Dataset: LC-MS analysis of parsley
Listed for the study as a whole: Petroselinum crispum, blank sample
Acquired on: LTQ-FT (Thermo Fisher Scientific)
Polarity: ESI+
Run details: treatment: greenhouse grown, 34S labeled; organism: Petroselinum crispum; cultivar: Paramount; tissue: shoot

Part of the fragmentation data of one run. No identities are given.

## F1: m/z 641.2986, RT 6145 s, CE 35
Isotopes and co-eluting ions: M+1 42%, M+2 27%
         M/Z           RA
=========================
    278.7322            8
    315.0576            8
    335.3869          100
    386.2280            6
    434.0576           15
    460.1669            8
    489.7822            9
    491.2477           10
    545.3069           10
    585.6030           15
    598.5267            7
    600.3978           26
    615.0222           30
    625.5551           17

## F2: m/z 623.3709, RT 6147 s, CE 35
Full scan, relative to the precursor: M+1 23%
         M/Z           RA
=========================
    190.8939           55
    206.9950           57
    208.9042           63
    209.9262           37
    220.9932           48
    235.0323           50
    236.0823           40
    250.9823           55
    252.2671           90
    253.0336          100
    254.0841           69
    263.0078           38
    263.9667           48
    265.0599           75
    279.9553           34
    323.0435           35
    563.3234           59
    579.4713           39

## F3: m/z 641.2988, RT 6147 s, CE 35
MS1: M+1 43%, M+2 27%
         M/Z           RA
=========================
    300.3642           23
    336.2499           85
    357.1307           54
    369.3646           66
    437.2851           42
    443.3115           20
    508.9987           46
    551.7405           20
    555.6248           26
    583.8586           17
    599.6356           62
    614.9306           86
    624.7991          100
    625.6832           85
    626.4527           54

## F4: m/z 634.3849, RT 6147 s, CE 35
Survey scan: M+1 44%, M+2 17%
         M/Z           RA
=========================
    190.9870           61
    207.2091           83
    219.0088           70
    221.1607           60
    235.0434           39
    237.0378            6
    251.0733          100
    263.0923           66
    264.9616            9
    278.9831           25
    294.9303           15
    307.1028            9
    309.1005           14
    323.1573           17
    350.9055           22
    369.0914            6
    615.2742            6
    616.2718            6

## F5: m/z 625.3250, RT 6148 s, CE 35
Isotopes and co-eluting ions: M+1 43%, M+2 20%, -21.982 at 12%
         M/Z           RA
=========================
    363.3210           94
    364.3426           27
    373.2036          100
    374.1647           28
    391.2729           29
    478.5022           19
    579.4080           14
    590.0740           17
    594.3333           17
    609.2688           13

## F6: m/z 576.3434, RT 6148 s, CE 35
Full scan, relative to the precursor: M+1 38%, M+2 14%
         M/Z           RA
=========================
    163.0844           13
    175.1125            5
    176.9435            6
    190.9988           26
    203.0505            4
    207.0426           72
    219.0188           27
    221.0747            5
    235.1271            7
    250.9865          100
    263.0157           43
    278.9125           14
    294.9714           12
    307.0609            8
    338.8606            5
    350.7749            8
    394.7336            3
    468.9615           18

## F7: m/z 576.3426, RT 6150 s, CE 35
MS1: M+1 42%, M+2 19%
         M/Z           RA
=========================
    163.0446           14
    175.0147            4
    176.9381            7
    191.0156           25
    203.0123            4
    207.0487           78
    218.9201           33
    220.9880            4
    235.1546            9
    251.0950          100
    262.9608           41
    279.0621           11
    295.0366           15
    306.9931            7
    338.8261            6
    350.7998            7
    426.9293            2
    468.9254           20

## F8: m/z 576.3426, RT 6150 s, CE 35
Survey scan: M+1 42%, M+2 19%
         M/Z           RA
=========================
    190.9372           39
    191.9183           19
    206.9730           94
    208.0490           69
    209.0176           24
    218.9988           30
    220.0034           24
    235.0480           16
    250.9940          100
    252.0605           99
    253.1234           36
    263.0681           46
    264.0929           39
    279.0383           16
    294.9479           18
    295.9800           16
    468.9120           26
    469.9022           35

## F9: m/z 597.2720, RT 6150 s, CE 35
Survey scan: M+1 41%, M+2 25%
         M/Z           RA
=========================
    257.2211           17
    285.0681           16
    307.2477           19
    314.3097           18
    339.3256           18
    427.3333           32
    429.7288           25
    437.3538           16
    438.8019           26
    518.5124           16
    537.4184           17
    547.4730           27
    551.1186           17
    561.2451           30
    565.3767           30
    577.9494           18
    578.5742          100
    579.5566           75

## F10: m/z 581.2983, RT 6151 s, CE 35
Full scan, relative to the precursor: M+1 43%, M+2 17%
         M/Z           RA
=========================
    208.1970           37
    209.1167           52
    210.0823           31
    211.1042           22
    251.0035           24
    252.1261           22
    253.1443          100
    254.1217           28
    255.0694           54
    266.1546           27
    275.3093           26
    299.0886           20
    319.0817           83
    353.3102           24
    470.8235           25
    520.6032           23
    549.3840           37
    563.4263           36

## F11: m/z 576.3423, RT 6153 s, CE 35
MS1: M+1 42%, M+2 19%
         M/Z           RA
=========================
    163.0089           14
    176.9809            6
    191.0661           27
    203.0923            3
    207.0718           82
    218.9551           24
    221.1903            4
    234.9659           10
    251.0213          100
    263.0431           39
    279.1244           11
    294.9811           15
    306.9565            8
    338.9740            5
    350.8491           10
    379.0580            3
    394.6974            3
    468.9510           20

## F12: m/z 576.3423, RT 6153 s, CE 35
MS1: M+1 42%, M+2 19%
         M/Z           RA
=========================
    163.0747           12
    177.0419            4
    190.9842           23
    206.9988           72
    208.0918            9
    218.9641           24
    235.0736           10
    251.0137          100
    252.0807           13
    262.9701           36
    264.0480            6
    279.1031           15
    294.9611           14
    306.9036            9
    338.7902            8
    350.8875           11
    394.7593            4
    468.7966           27

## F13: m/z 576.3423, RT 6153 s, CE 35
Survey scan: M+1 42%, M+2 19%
         M/Z           RA
=========================
    190.9847           36
    206.9797           77
    207.9658           55
    209.1147           35
    218.9322           31
    220.0383           24
    221.0285           18
    251.0076          100
    251.9977           87
    253.0886           43
    263.0005           35
    264.0659           38
    265.1362           18
    278.9777           17
    294.9850           15
    468.8846           17
    469.9241           33
    470.9149           17

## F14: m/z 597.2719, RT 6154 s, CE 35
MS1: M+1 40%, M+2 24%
         M/Z           RA
=========================
    239.0347           38
    293.2259          100
    302.3147           35
    314.2395           35
    340.3821           50
    365.3028           33
    367.1081           35
    397.2704           50
    451.0961           32
    459.3590           38
    467.2770           41
    495.1357           35
    505.1602           60
    536.3751           75
    537.2589           78
    539.5170           47
    547.5481           60
    581.1743           38

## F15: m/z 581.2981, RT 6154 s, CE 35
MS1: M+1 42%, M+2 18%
         M/Z           RA
=========================
    165.1075           25
    192.1501           24
    193.0078           14
    207.0061           22
    209.1749           64
    211.0982           16
    219.0036           12
    223.0875           28
    253.0595          100
    254.0722           17
    255.1785           24
    264.1612           32
    267.1462           12
    299.0399           12
    319.2952           48
    352.2158           14
    471.7545           17
    472.9383           29

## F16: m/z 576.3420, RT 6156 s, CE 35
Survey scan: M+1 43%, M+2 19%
         M/Z           RA
=========================
    162.9958           13
    191.1548           21
    206.9913           73
    208.0198            7
    219.0461           27
    235.0096            8
    251.0233          100
    252.1013           13
    263.0081           39
    264.1429            6
    278.9271           15
    294.9581           15
    306.9561           11
    338.8867            6
    350.9863            8
    468.3402            8
    468.9419           22
    469.7616            5

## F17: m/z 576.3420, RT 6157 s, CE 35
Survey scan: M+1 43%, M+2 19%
         M/Z           RA
=========================
    163.0449           13
    190.9752           38
    192.0403           14
    207.0902           79
    208.0504           49
    209.0847           29
    219.0983           29
    220.0379           20
    250.9916          100
    252.0696           92
    253.1051           42
    263.0531           39
    263.9767           35
    265.0873           16
    278.9387           19
    294.9844           14
    468.9368           19
    469.9474           34

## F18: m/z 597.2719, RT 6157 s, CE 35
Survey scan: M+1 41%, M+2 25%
         M/Z           RA
=========================
    531.5021           32
    539.3024           22
    548.0048          100
    559.7838           32
    578.6472           19

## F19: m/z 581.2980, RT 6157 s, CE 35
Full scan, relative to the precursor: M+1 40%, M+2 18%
         M/Z           RA
=========================
    193.0606           28
    208.9959           75
    210.8990           14
    212.1855           17
    222.9724           36
    235.1429           19
    252.9797          100
    254.0684           39
    255.0780           41
    265.1577           43
    265.9876           62
    267.0490           15
    311.0585           14
    355.0705           31
    471.1321           16
    474.9681           16
    480.4367           21
    562.9999           16

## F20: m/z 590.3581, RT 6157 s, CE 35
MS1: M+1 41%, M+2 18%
         M/Z           RA
=========================
    175.0342            8
    177.0950           11
    190.9705           35
    203.0362            4
    206.9793           94
    219.0447           47
    221.1521           21
    235.0921            9
    236.9854            3
    251.1315          100
    263.0382           62
    264.9258            3
    278.9385            6
    294.9448           11
    307.0605           10
    350.9211            7
    427.0424            3
    469.0381            5

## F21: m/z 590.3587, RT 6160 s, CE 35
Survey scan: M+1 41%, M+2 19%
         M/Z           RA
=========================
    175.0229            5
    177.0499            7
    191.0526           26
    203.0321            7
    207.0176           88
    219.0187           28
    221.1340           17
    235.0329            8
    251.0143          100
    263.0920           44
    265.0080            3
    279.0434           11
    294.9578           11
    306.9352           12
    309.0786            3
    350.9933            5
    378.9857            2
    468.7335            5

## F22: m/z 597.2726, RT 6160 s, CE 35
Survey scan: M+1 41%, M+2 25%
         M/Z           RA
=========================
    191.9884           86
    407.1443           52
    437.2531          100
    553.4715           59
    554.5593           34
    568.5408           34

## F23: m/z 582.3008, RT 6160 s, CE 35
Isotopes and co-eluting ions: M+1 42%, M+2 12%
         M/Z           RA
=========================
    319.2341           14
    582.3046          100

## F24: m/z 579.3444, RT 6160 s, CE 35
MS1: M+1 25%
         M/Z           RA
=========================
    191.0893           27
    207.0466           51
    208.1176           40
    209.0331           71
    219.0258           20
    221.0239           28
    234.9337           12
    251.0482           76
    252.0872           51
    253.0524          100
    263.0467           23
    264.0524           19
    265.0163           44
    278.9305           14
    296.8805           18
    352.9062           12
    470.1498           19
    470.9442           29

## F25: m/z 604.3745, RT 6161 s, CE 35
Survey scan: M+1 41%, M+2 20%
         M/Z           RA
=========================
    175.1030            5
    176.9630            2
    190.9309           20
    207.0219           72
    219.0173           19
    220.9751            6
    235.0918            3
    251.1255          100
    263.0682           31
    278.9747           18
    294.9877            5
    306.8966           10
    349.3720            5
    350.6851            5
    436.1385            1
    468.9458            4
    557.5772            2
    586.4744            5

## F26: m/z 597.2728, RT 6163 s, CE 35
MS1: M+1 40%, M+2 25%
         M/Z           RA
=========================
    319.3228           32
    325.7264           42
    348.2906           40
    533.9000           44
    548.2877          100

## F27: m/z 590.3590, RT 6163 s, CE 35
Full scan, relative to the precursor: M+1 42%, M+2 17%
         M/Z           RA
=========================
    176.9827           21
    190.8663           30
    192.8130            8
    202.9987           12
    206.8987           54
    218.9929           45
    251.0727          100
    263.0781           36
    278.9517           15
    324.3681            7
    350.9102            6
    487.4055           10
    527.9169            5
    529.5415            4
    530.3712           18
    532.1445            5
    545.2727            6
    563.4246            5

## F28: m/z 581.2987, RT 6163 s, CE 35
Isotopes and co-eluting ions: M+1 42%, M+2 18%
         M/Z           RA
=========================
    319.2723          100

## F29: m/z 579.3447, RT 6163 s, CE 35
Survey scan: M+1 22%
         M/Z           RA
=========================
    165.1076           15
    190.9387           32
    207.0503           61
    208.0797           38
    209.0042           69
    219.0035           18
    220.0526           15
    221.0131           28
    251.0546           73
    252.0855           52
    253.0347          100
    263.0642           26
    264.2946           28
    265.0365           35
    279.0261           17
    297.0243           16
    470.1437           16
    470.9078           34

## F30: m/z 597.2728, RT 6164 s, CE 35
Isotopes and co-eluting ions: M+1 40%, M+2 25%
         M/Z           RA
=========================
    243.2851           20
    320.8777           28
    375.2925           14
    417.3379           14
    500.2545           51
    507.5915           34
    541.5850           38
    543.3170           26
    556.7194           27
    563.6592           42
    581.3951          100

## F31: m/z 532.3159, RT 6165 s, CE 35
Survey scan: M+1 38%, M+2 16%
         M/Z           RA
=========================
    159.0451            2
    163.0172           38
    177.0495            3
    190.8437            6
    206.9733          100
    219.0140            4
    221.0588            2
    234.9454            4
    251.0582           34
    263.1352           24
    294.8851           22
    307.0345            3
    334.8675            2
    338.8127            2
    350.9606            8
    382.7377            6
    424.1384            4
    424.8732           27

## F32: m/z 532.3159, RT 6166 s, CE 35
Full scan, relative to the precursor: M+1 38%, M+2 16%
         M/Z           RA
=========================
    162.9766           29
    163.9986            7
    190.9391            6
    206.9904          100
    208.0816           33
    234.8367            4
    251.0303           34
    252.0937           13
    263.0634           18
    264.1046            9
    294.8691           19
    295.8865            9
    306.9800            3
    350.8093            9
    382.8983            4
    424.2085            6
    424.9529           28
    425.9869           16

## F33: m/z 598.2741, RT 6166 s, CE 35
         M/Z           RA
=========================
    268.8925           16
    341.4012           12
    345.3024           15
    353.1418           23
    427.4508           32
    466.5325           24
    468.1451           30
    486.5560           19
    495.7000           25
    534.3524          100
    538.4547           12
    540.4969           12
    580.3714           38

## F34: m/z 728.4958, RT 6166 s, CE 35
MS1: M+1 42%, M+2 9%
         M/Z           RA
=========================
    337.3858            2
    404.9482            2
    421.3898            2
    513.5102            5
    531.4247          100
    539.4289            2
    545.5348            2
    549.2619            4
    627.6556            2
    639.6647            2
    646.5706            1
    657.5015            4
    669.4730            3
    675.4586           34
    678.4989            3
    693.2294           11
    709.8588            6
    710.7241            1

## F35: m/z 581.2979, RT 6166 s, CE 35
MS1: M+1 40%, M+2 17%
         M/Z           RA
=========================
    581.3311          100

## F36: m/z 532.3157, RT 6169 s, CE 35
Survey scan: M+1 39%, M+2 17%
         M/Z           RA
=========================
    159.0454            3
    163.0140           39
    177.0339            2
    190.9405            6
    207.0337          100
    219.0855            3
    221.0869            2
    235.0306            5
    251.0936           39
    263.0580           26
    295.0219           17
    306.9343            3
    338.8422            2
    350.3622            2
    350.9969            8
    382.8431            5
    424.0586            3
    424.9761           31

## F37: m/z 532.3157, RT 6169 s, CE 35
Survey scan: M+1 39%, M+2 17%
         M/Z           RA
=========================
    163.0386           32
    164.1019            3
    190.9586            5
    207.0468          100
    208.0172           15
    234.8434            5
    251.0488           34
    252.0524            6
    263.0345           20
    264.1099            3
    294.3418            3
    294.9424           20
    295.9609            3
    338.9404            2
    350.9978            5
    382.8997            5
    424.8875           39
    426.0522            6

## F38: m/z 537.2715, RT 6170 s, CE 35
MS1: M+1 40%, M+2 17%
         M/Z           RA
=========================
    159.0166           20
    163.1312           14
    207.1473           21
    208.0841           38
    209.1376          100
    210.0037           32
    211.0487           58
    253.1729           24
    265.0936           27
    275.2576           49
    296.0129           39
    311.0906           18
    352.2981           14
    426.9130           79
    428.0013           23
    428.9918           46
    479.0327           20
    519.6037           15

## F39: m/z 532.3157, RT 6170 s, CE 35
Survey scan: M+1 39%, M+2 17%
         M/Z           RA
=========================
    163.0074           28
    163.9836           20
    190.9635            8
    206.9922          100
    208.0122           66
    209.0824           41
    251.0191           29
    252.0114           26
    253.0969           17
    263.0009           16
    263.9942           17
    265.0445           13
    294.8955           19
    295.9432           21
    424.4321            9
    425.1044           10
    425.8986           42
    426.9396           16

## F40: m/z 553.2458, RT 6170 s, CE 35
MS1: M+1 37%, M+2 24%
         M/Z           RA
=========================
    245.2159           16
    277.2612          100
    310.8240           44
    319.2288           47
    347.0863           10
    357.0238           22
    393.4724           17
    400.2066           13
    409.5022           15
    465.3179           34
    491.4714           19
    495.5126           15
    496.1306           14
    496.7561           29
    534.4814           62
    535.4457           58
    536.8585           17

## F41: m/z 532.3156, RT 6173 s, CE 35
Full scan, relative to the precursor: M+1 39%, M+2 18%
         M/Z           RA
=========================
    159.1358            2
    163.0510           37
    177.0162            4
    191.0338            6
    206.9908          100
    218.9456            3
    221.0359            2
    234.9429            3
    251.0521           39
    262.9868           23
    294.9532           23
    306.9827            3
    335.1653            3
    338.7716            3
    350.7965            5
    382.8936            5
    424.1478            4
    424.9804           32

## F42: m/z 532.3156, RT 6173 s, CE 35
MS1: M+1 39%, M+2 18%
         M/Z           RA
=========================
    163.0070           30
    164.0339            6
    190.9514            5
    206.9905          100
    208.0899           23
    234.9392            3
    251.0158           30
    252.0831            9
    263.0113           21
    264.1301            6
    294.3339            3
    294.9579           20
    296.0907            4
    350.8721            7
    382.7384            7
    424.3083            8
    425.0135           28
    426.0117           10

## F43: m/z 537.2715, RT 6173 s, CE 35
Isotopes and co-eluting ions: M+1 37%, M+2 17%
         M/Z           RA
=========================
    163.9608            8
    164.9284           17
    167.0364            9
    207.0682           30
    207.9447           25
    208.9928          100
    210.0736           35
    211.0651           39
    252.9269           52
    254.0946           21
    255.0847           18
    275.0867           16
    297.1515           23
    299.8626           11
    308.3701            9
    426.7746           10
    428.4763           19
    429.3088           17

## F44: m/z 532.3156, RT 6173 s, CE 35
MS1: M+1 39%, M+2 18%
         M/Z           RA
=========================
    162.9583           25
    164.0506           15
    165.0727            7
    206.9730          100
    208.0921           65
    209.1273           44
    251.0061           31
    252.0476           25
    253.0812           19
    262.9920           15
    264.0849           17
    265.0308           11
    294.8471           19
    295.9589           17
    296.9922            9
    425.1642           24
    426.0112           27
    426.9931           20

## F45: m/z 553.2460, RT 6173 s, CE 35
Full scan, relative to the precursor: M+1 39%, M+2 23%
         M/Z           RA
=========================
    324.2936           38
    347.1940           44
    359.1335           26
    399.4277           29
    467.4035           45
    517.4036           51
    534.2642          100
    535.6155           44

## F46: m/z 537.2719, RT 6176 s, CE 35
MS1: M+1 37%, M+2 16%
         M/Z           RA
=========================
    165.0195           27
    207.0931           52
    208.2523           63
    209.0449           87
    210.1659           44
    210.9731           24
    252.8201          100
    254.0529           53
    254.8668           12
    264.9356           25
    275.1871           47
    276.2844           23
    290.9672           17
    294.8552           12
    296.1099           26
    299.1797           20
    426.8893           59
    428.5073           23

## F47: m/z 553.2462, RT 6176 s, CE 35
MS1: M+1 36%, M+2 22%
         M/Z           RA
=========================
    312.9854           74
    363.1669           38
    389.0685           42
    496.2702           34
    517.1968           89
    521.4313           34
    535.6988          100

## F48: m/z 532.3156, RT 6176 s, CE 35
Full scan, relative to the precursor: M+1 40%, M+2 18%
         M/Z           RA
=========================
    162.9627           25
    163.9747           18
    191.0064           11
    206.9984          100
    207.9774           61
    209.0703           91
    251.0609           32
    252.0900           25
    253.0612           33
    262.9948           18
    264.0165           18
    265.0868           19
    294.8402           17
    295.9128           17
    297.0056           18
    424.8840           19
    425.9207           31
    427.0143           27

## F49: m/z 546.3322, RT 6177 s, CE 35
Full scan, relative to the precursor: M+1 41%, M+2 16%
         M/Z           RA
=========================
    159.0711            2
    162.9487           35
    177.0714            4
    191.0585            5
    206.9749          100
    219.1084            5
    221.1114            5
    235.0886            3
    249.0541            1
    251.0701           32
    262.9704           25
    294.7884            9
    307.0627            2
    335.0870            2
    350.8531            3
    383.0786            1
    424.8876            7

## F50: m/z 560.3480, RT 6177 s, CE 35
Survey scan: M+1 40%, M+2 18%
         M/Z           RA
=========================
    159.0829            3
    163.0409           16
    177.0253            4
    189.1441            2
    191.0003            4
    207.0634          100
    218.9731            5
    221.0719            3
    247.1149            1
    251.0364           38
    263.1254           25
    294.7845            9
    303.0739            1
    307.1071            3
    351.0188            3
    382.8806            6
    423.7278            1
    425.0930            9

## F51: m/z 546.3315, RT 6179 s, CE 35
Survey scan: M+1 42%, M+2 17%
         M/Z           RA
=========================
    159.1167            3
    163.0565           43
    174.9879            2
    177.1054            5
    191.0069            7
    203.0060            1
    207.0482          100
    219.0634            5
    221.1603            6
    235.1418            2
    246.7434            1
    251.0598           31
    262.9680           24
    294.8305            8
    307.1439            2
    350.8872            3
    382.8850            2
    424.9536            6

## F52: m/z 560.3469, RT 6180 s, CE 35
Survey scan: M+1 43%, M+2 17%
         M/Z           RA
=========================
    163.0292           24
    206.9932          100
    218.9398            6
    221.0673            3
    235.0146            8
    251.0001           40
    253.1643            2
    262.9457           17
    264.7358            2
    294.8313           11
    295.9244            3
    310.2926            2
    351.2041            5
    420.3873            2
    424.7739            3
    518.1739            2
    528.2995            2
    541.6216            4

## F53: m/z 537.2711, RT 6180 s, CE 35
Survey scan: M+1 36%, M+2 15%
         M/Z           RA
=========================
    275.1627          100

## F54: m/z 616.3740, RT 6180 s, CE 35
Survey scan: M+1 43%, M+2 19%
         M/Z           RA
=========================
    237.0698           19
    268.0325           11
    309.2578           12
    311.1425           24
    322.0905           15
    329.7837           18
    356.2314           13
    430.4610           26
    524.3216           37
    552.1058           15
    553.4368           17
    557.5867           23
    558.4139           48
    568.5538           15
    570.6681           31
    597.5135           41
    598.3798          100
    599.2756           18

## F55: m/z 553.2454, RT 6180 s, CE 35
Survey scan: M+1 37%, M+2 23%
         M/Z           RA
=========================
    209.8293           22
    250.9385           20
    264.9289           39
    285.3318           23
    349.2501           37
    381.3191           36
    410.3582           42
    449.2235           31
    479.1243          100
    490.3730           76
    493.4579           46
    495.2344           27
    496.8246           20
    508.1268           27
    509.6721           22
    521.6960           35
    535.2403           75
    536.8989           25

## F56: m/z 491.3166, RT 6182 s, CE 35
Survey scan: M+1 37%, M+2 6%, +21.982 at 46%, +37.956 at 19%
         M/Z           RA
=========================
    148.9071           25
    151.1602           10
    253.0880           14
    268.3020           17
    269.2471           50
    297.2743           10
    305.3360           18
    309.1746           10
    330.4001           11
    341.2794           11
    375.2795           15
    383.9723           13
    391.4781           17
    393.2977           20
    432.6724            9
    435.4036            9
    472.9067           14
    473.5325          100

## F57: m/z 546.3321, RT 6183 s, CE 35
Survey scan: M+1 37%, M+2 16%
         M/Z           RA
=========================
    158.9571            4
    163.0794           35
    177.0517            5
    190.9931            4
    207.0276          100
    219.0692            6
    221.1553            7
    234.8634            3
    237.1104            2
    251.0574           39
    263.1309           29
    295.1849            5
    306.9198            2
    335.0197            3
    351.0191            4
    382.8507            4
    424.7408            8
    527.5228            2

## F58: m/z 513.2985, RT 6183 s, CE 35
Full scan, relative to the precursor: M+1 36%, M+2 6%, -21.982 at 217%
         M/Z           RA
=========================
    379.2355          100

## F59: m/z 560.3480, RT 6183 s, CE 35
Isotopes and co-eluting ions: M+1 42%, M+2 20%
         M/Z           RA
=========================
    219.1462           15
    315.2153           22
    316.3392           22
    350.0297           14
    350.8579           18
    375.0139           22
    437.3790           14
    497.5100           27
    499.3519           15
    500.5895           17
    501.4004          100
    502.5627           46
    527.4220           84
    528.2766           99
    529.1889           30
    532.4006           17
    541.2311           99
    542.5174           98

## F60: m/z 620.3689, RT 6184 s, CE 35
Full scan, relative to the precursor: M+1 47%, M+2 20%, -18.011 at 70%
         M/Z           RA
=========================
    177.0904            3
    190.9599           18
    207.0916           23
    219.0790           18
    221.1444          100
    234.9964           18
    251.0633           39
    263.0918           21
    265.0286            7
    279.0000           10
    295.0495            4
    306.8632            3
    309.0444            9
    323.1566            5
    338.9817            3
    341.2607            7
    351.0513            5
    601.4497            7
